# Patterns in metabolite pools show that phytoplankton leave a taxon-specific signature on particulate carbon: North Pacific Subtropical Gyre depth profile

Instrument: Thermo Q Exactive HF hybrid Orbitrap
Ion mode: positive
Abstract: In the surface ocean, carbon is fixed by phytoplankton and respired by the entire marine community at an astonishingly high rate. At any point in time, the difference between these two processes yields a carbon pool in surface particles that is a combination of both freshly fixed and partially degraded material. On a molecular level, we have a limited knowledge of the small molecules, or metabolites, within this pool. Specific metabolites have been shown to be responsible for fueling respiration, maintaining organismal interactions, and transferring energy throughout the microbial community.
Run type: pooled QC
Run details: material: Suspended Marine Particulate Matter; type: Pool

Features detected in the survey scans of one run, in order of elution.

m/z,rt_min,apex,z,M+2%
107.050,0.02,2.0e5,-,-
117.091,0.02,1.1e5,-,-
116.053,0.02,5.8e4,-,-
119.086,0.02,1.7e5,-,-
147.066,0.02,5.7e4,-,-
160.031,0.02,4.3e4,-,-
114.074,0.03,4.5e5,-,-
121.065,0.03,1.3e5,-,-
167.056,0.03,7.8e4,-,-
161.026,0.03,4.4e4,-,-
121.102,0.03,1.4e5,-,-
105.070,0.03,1.2e5,-,-
115.112,0.03,1.2e5,-,-
118.069,0.03,1.1e5,-,-
255.268,0.03,9.3e4,1,-
121.032,0.03,4.0e4,-,-
123.044,0.04,7.0e4,-,-
299.079,0.04,1.7e5,-,-
133.068,0.04,6.7e4,-,-
125.024,0.04,5.7e4,-,-
373.105,0.04,4.6e4,-,-
121.029,0.05,6.0e4,-,-
129.128,0.05,4.9e4,-,-
121.065,0.06,1.0e5,-,-
214.154,0.06,6.1e4,-,-
239.237,0.07,1.1e5,-,-
164.118,0.07,4.0e5,-,-
100.064,0.07,3.1e5,-,-
98.048,0.07,2.8e5,-,-
202.109,0.07,2.6e5,-,-
149.082,0.07,2.4e5,-,-
167.093,0.07,1.9e5,-,-
109.040,0.07,1.5e5,-,-
154.061,0.07,1.1e5,-,-
96.056,0.07,9.9e4,-,-
159.067,0.07,8.0e4,-,-
126.067,0.08,2.0e5,-,-
166.098,0.08,1.2e5,-,-
177.077,0.08,4.3e4,-,-
165.077,0.08,4.3e4,-,-
139.988,0.09,5.2e5,-,-
156.991,0.09,4.0e5,-,-
112.018,0.09,2.5e5,-,-
141.984,0.09,1.9e5,-,-
110.521,0.09,9.8e4,-,-
134.072,0.09,9.5e4,-,-
207.125,0.09,5.3e4,-,-
222.135,0.09,5.1e4,-,-
192.125,0.09,4.4e4,-,-
220.119,0.09,4.2e4,-,-
109.077,0.10,5.7e5,-,-
122.072,0.10,5.6e5,-,-
97.077,0.10,5.6e5,-,-
113.071,0.10,5.6e5,-,-
197.104,0.10,5.1e5,1,-
125.083,0.10,4.9e5,-,-
150.103,0.10,4.5e5,1,-
138.066,0.10,4.0e5,-,-
226.053,0.10,3.6e5,-,-
125.071,0.10,2.8e5,-,-
110.072,0.10,2.7e5,-,-
111.056,0.10,2.6e5,-,-
138.103,0.10,2.5e5,-,-
151.098,0.10,2.2e5,-,-
136.087,0.10,2.1e5,-,-
165.983,0.10,2.0e5,-,-
100.051,0.10,1.7e5,-,-
124.051,0.10,1.7e5,-,-
213.078,0.10,1.6e5,-,-
154.098,0.10,1.6e5,-,-
95.061,0.10,1.6e5,-,-
148.087,0.10,1.6e5,-,-
152.082,0.10,1.5e5,-,-
163.098,0.10,1.4e5,-,-
184.043,0.10,1.4e5,-,-
101.035,0.10,1.4e5,-,-
169.109,0.10,1.3e5,-,-
153.114,0.10,1.3e5,-,-
153.077,0.10,9.9e4,-,-
141.066,0.10,9.8e4,-,-
168.077,0.10,9.3e4,-,-
97.040,0.10,8.6e4,-,-
195.994,0.10,8.5e4,-,-
156.113,0.10,8.3e4,-,-
135.067,0.10,7.8e4,-,-
224.038,0.10,7.5e4,-,-
177.114,0.10,6.4e4,-,-
193.109,0.10,6.0e4,-,-
123.067,0.10,5.9e4,-,-
164.082,0.10,5.5e4,-,-
108.056,0.10,5.4e4,-,-
157.109,0.10,5.3e4,-,-
114.972,0.10,5.1e4,-,-
206.141,0.10,4.9e4,-,-
179.129,0.10,4.8e4,-,-
111.522,0.10,4.5e4,-,-
190.109,0.10,4.1e4,-,-
191.129,0.10,4.1e4,-,-
225.098,0.10,3.8e4,-,-
128.119,0.10,4.4e5,-,-
100.040,0.10,3.5e5,-,-
142.061,0.10,8.5e4,-,-
184.540,0.10,7.6e4,-,-
141.102,0.10,6.4e4,-,-
123.092,0.10,6.3e4,-,-
137.071,0.10,5.0e4,-,-
137.108,0.10,4.6e4,-,-
120.024,0.11,5.8e4,-,-
149.096,0.11,3.8e4,-,-
172.957,0.12,3.6e5,-,-
136.062,0.12,9.2e4,-,-
174.954,0.14,1.2e5,-,-
134.064,0.14,5.8e4,-,-
149.056,0.14,3.8e4,-,-
159.077,0.14,8.6e4,-,-
133.065,0.14,5.3e4,-,-
97.065,0.15,2.8e5,-,-
137.025,0.15,4.7e4,-,-
115.076,0.15,4.2e5,-,-
94.006,0.16,5.7e4,-,-
105.070,0.16,5.2e4,-,-
109.065,0.16,7.6e4,-,-
135.044,0.16,4.6e4,-,-
143.107,0.17,2.8e5,1,-
93.022,0.17,2.1e5,-,-
157.123,0.17,1.8e5,-,-
121.065,0.17,5.2e4,-,-
94.066,0.18,4.4e5,-,-
113.097,0.18,2.7e5,-,-
111.081,0.18,2.3e5,-,-
116.107,0.18,1.6e5,-,-
137.060,0.18,8.9e4,-,-
142.159,0.18,4.8e4,-,-
145.123,0.18,4.3e4,-,-
136.022,0.18,5.6e5,-,-
99.081,0.18,3.7e5,-,-
129.091,0.18,3.0e5,-,-
128.119,0.19,5.1e5,-,-
125.096,0.19,2.8e5,-,-
145.097,0.19,1.6e5,-,-
107.086,0.19,1.4e5,-,-
173.092,0.19,7.4e4,-,-
215.164,0.19,6.1e4,-,-
162.969,0.19,4.2e4,-,-
160.971,0.19,3.9e4,-,-
139.112,0.19,1.9e5,-,-
141.128,0.19,6.8e4,-,-
108.045,0.19,5.8e4,-,-
171.102,0.19,5.3e4,-,-
101.080,0.19,4.8e4,-,-
132.113,0.19,4.8e4,-,-
127.112,0.20,2.1e5,-,-
103.095,0.20,5.9e4,-,-
107.050,0.20,3.8e4,-,-
95.086,0.20,2.5e5,-,-
95.019,0.20,7.1e4,-,-
183.081,0.20,5.1e4,-,-
169.141,0.20,4.6e4,-,-
110.522,0.21,9.8e4,-,-
135.117,0.22,6.6e4,-,-
137.096,0.22,4.9e4,-,-
109.102,0.22,2.6e5,-,-
153.128,0.22,1.1e5,-,-
137.133,0.22,4.4e4,-,-
171.138,0.23,1.5e5,-,-
184.076,0.23,1.1e5,-,-
519.140,0.23,7.4e4,1,-
182.093,0.23,5.2e4,-,-
149.060,0.23,5.1e4,-,-
190.119,0.23,4.2e4,-,-
216.095,0.24,1.6e5,-,-
123.117,0.24,9.9e4,-,-
115.123,0.24,4.4e4,-,-
181.159,0.24,3.8e4,-,-
111.117,0.24,1.6e5,-,-
130.134,0.24,1.2e5,-,-
160.072,0.24,4.2e4,-,-
185.115,0.25,2.8e5,1,-
136.062,0.25,2.1e5,-,-
185.154,0.25,1.2e5,-,-
161.096,0.25,1.2e5,-,-
129.128,0.25,6.8e4,-,-
204.139,0.25,3.9e4,-,-
116.082,0.26,2.1e5,-,-
145.061,0.26,1.7e5,-,-
128.082,0.26,1.5e5,-,-
160.108,0.26,1.2e5,-,-
181.109,0.26,1.2e5,-,-
183.138,0.26,5.0e4,-,-
105.034,0.26,3.8e4,-,-
183.989,0.26,3.8e4,-,-
169.145,0.27,1.5e5,-,-
183.124,0.27,1.3e5,-,-
155.093,0.27,1.2e5,-,-
130.061,0.27,1.2e5,-,-
131.045,0.27,9.4e4,-,-
146.093,0.27,8.9e4,-,-
154.134,0.27,6.9e4,-,-
92.035,0.27,5.8e4,-,-
176.103,0.27,5.7e4,-,-
170.129,0.27,5.7e4,-,-
167.143,0.27,4.9e4,-,-
185.104,0.27,4.7e4,-,-
141.077,0.27,4.0e4,-,-
200.173,0.27,3.8e4,-,-
100.059,0.27,4.2e4,-,-
155.143,0.27,4.1e4,-,-
151.112,0.29,7.5e4,-,-
96.069,0.29,4.0e4,-,-
110.522,0.29,1.0e5,-,-
213.983,0.29,6.3e4,-,-
155.991,0.30,5.6e4,-,-
109.023,0.30,9.4e4,-,-
109.522,0.30,5.9e4,-,-
110.522,0.31,1.2e5,-,-
151.098,0.31,6.5e4,-,-
195.102,0.31,5.5e4,-,-
116.071,0.32,5.6e5,-,-
113.060,0.32,5.4e5,-,-
141.047,0.32,4.7e5,-,-
102.056,0.32,4.5e5,-,-
107.071,0.32,4.1e5,-,-
230.085,0.32,4.0e5,-,-
110.061,0.32,3.9e5,-,-
170.027,0.32,3.8e5,-,-
96.045,0.32,3.5e5,-,-
129.055,0.32,3.3e5,-,-
115.051,0.32,3.2e5,-,-
98.061,0.32,2.9e5,-,-
158.154,0.32,2.9e5,1,-
199.170,0.32,2.8e5,-,-
126.055,0.32,2.7e5,-,-
100.113,0.32,2.7e5,-,-
128.107,0.32,2.3e5,-,-
127.076,0.32,2.3e5,-,-
112.076,0.32,2.0e5,-,-
141.091,0.32,2.0e5,-,-
139.076,0.32,1.8e5,-,-
144.077,0.32,1.5e5,-,-
125.060,0.32,1.4e5,-,-
153.091,0.32,1.4e5,-,-
112.040,0.32,1.4e5,-,-
155.107,0.32,1.3e5,-,-
114.055,0.32,1.2e5,-,-
117.103,0.32,1.2e5,-,-
128.071,0.32,1.1e5,-,-
113.024,0.32,1.0e5,-,-
143.071,0.32,9.9e4,-,-
118.087,0.32,9.8e4,-,-
163.076,0.32,9.3e4,-,-
169.123,0.32,9.0e4,-,-
157.086,0.32,8.8e4,-,-
171.102,0.32,8.4e4,-,-
155.070,0.32,8.3e4,-,-
102.067,0.32,8.2e4,-,-
116.017,0.32,8.1e4,-,-
123.044,0.32,6.8e4,-,-
151.076,0.32,6.6e4,-,-
98.097,0.32,6.5e4,-,-
140.071,0.32,6.4e4,-,-
144.102,0.32,6.2e4,-,-
142.086,0.32,6.1e4,-,-
138.055,0.32,6.1e4,-,-
122.060,0.32,5.8e4,-,-
144.066,0.32,5.7e4,-,-
181.988,0.32,5.7e4,-,-
131.071,0.32,5.4e4,-,-
153.055,0.32,5.1e4,-,-
136.076,0.32,4.9e4,-,-
167.070,0.32,4.8e4,-,-
179.107,0.32,4.2e4,-,-
126.092,0.32,4.0e4,-,-
167.549,0.32,3.9e4,-,-
156.102,0.32,3.9e4,-,-
108.081,0.32,3.8e4,-,-
199.988,0.33,2.4e5,-,-
194.118,0.33,1.7e5,-,-
137.988,0.33,5.9e4,-,-
165.114,0.34,1.7e5,-,-
152.995,0.34,1.3e5,-,-
196.017,0.34,5.7e4,-,-
213.185,0.35,5.8e4,-,-
115.087,0.36,2.7e5,-,-
130.098,0.36,1.8e5,-,-
96.081,0.36,1.2e5,-,-
99.014,0.36,4.8e4,-,-
127.087,0.37,4.0e5,1,-
129.103,0.37,2.0e5,-,-
184.108,0.37,6.8e4,-,-
249.185,0.37,1.1e5,-,-
120.066,0.38,4.9e4,-,-
149.133,0.38,4.0e4,-,-
199.119,0.38,5.9e4,-,-
172.108,0.39,2.3e5,-,-
159.113,0.39,5.8e4,-,-
238.130,0.39,4.9e4,-,-
117.066,0.39,5.6e5,-,-
114.067,0.39,5.3e5,-,-
113.108,0.39,4.0e5,-,-
100.087,0.39,4.0e5,-,-
144.113,0.39,2.9e5,-,-
139.098,0.39,2.6e5,-,-
99.092,0.39,2.6e5,-,-
167.129,0.39,2.5e5,-,-
170.093,0.39,2.3e5,-,-
158.093,0.39,2.3e5,-,-
135.077,0.39,1.6e5,-,-
90.056,0.39,1.6e5,-,-
106.050,0.39,1.4e5,-,-
163.072,0.39,1.3e5,-,-
157.097,0.39,1.2e5,-,-
127.106,0.39,1.1e5,-,-
112.096,0.39,9.6e4,-,-
174.124,0.39,9.2e4,-,-
174.088,0.39,8.6e4,-,-
141.114,0.39,6.8e4,-,-
172.072,0.39,5.6e4,-,-
186.124,0.39,4.9e4,-,-
189.135,0.39,4.1e4,-,-
133.097,0.40,2.7e5,-,-
146.129,0.40,6.0e4,-,-
99.014,0.40,4.2e4,-,-
118.098,0.40,3.9e4,-,-
136.062,0.41,4.5e5,-,-
129.055,0.41,1.3e5,-,-
126.055,0.41,1.1e5,-,-
141.055,0.41,5.8e4,-,-
183.989,0.42,4.5e4,-,-
143.101,0.42,4.2e4,-,-
127.051,0.42,2.4e5,-,-
133.061,0.43,2.0e5,-,-
91.051,0.43,9.5e4,-,-
153.066,0.43,4.9e4,-,-
149.092,0.43,8.2e4,-,-
211.119,0.43,5.6e4,-,-
130.069,0.43,4.2e4,-,-
148.080,0.43,4.1e4,-,-
196.048,0.44,1.7e5,-,-
161.092,0.44,6.0e4,-,-
156.077,0.45,1.8e5,-,-
104.035,0.45,8.3e4,-,-
185.140,0.45,7.8e4,-,-
177.087,0.45,5.4e4,-,-
129.122,0.45,4.0e4,-,-
181.123,0.46,5.7e4,-,-
211.170,0.46,4.0e4,-,-
127.039,0.46,4.6e5,-,-
231.116,0.46,4.4e5,-,-
230.085,0.46,4.0e5,-,-
182.136,0.46,2.6e5,-,-
104.071,0.46,2.3e5,-,-
199.181,0.46,2.3e5,-,-
216.096,0.46,2.0e5,-,-
259.148,0.46,1.7e5,-,-
159.011,0.46,1.6e5,-,-
180.160,0.46,1.5e5,-,-
141.047,0.46,1.3e5,-,-
195.123,0.46,1.3e5,-,-
186.185,0.46,1.2e5,-,-
208.191,0.46,1.2e5,-,-
151.096,0.46,1.2e5,-,-
167.107,0.46,1.1e5,-,-
200.038,0.46,9.3e4,-,-
248.051,0.46,8.2e4,-,-
142.123,0.46,7.9e4,-,-
273.127,0.46,7.4e4,-,-
209.154,0.46,7.1e4,-,-
185.118,0.46,7.0e4,-,-
339.069,0.46,6.7e4,-,-
217.107,0.46,6.4e4,-,-
180.990,0.46,6.2e4,-,-
144.138,0.46,6.1e4,-,-
169.086,0.46,6.0e4,-,-
227.201,0.46,5.9e4,-,-
183.102,0.46,5.7e4,-,-
183.989,0.46,5.7e4,-,-
177.055,0.46,5.5e4,-,-
223.097,0.46,5.4e4,-,-
197.154,0.46,5.4e4,-,-
241.217,0.46,5.1e4,-,-
271.227,0.46,5.1e4,-,-
131.071,0.46,4.7e4,-,-
181.086,0.46,4.5e4,-,-
199.133,0.46,4.3e4,-,-
269.248,0.46,4.2e4,-,-
152.017,0.46,4.2e4,-,-
200.147,0.46,4.2e4,-,-
165.091,0.46,4.2e4,-,-
138.055,0.46,4.1e4,-,-
99.532,0.47,4.6e4,-,-
195.138,0.47,4.5e4,-,-
255.011,0.47,4.3e4,-,-
195.088,0.48,1.6e5,-,-
110.522,0.49,1.1e5,-,-
138.480,0.49,7.8e4,-,-
166.991,0.49,3.8e4,-,-
145.035,0.49,7.4e4,-,-
294.000,0.49,6.1e4,-,-
125.964,0.49,5.9e4,-,-
167.999,0.49,5.6e4,-,-
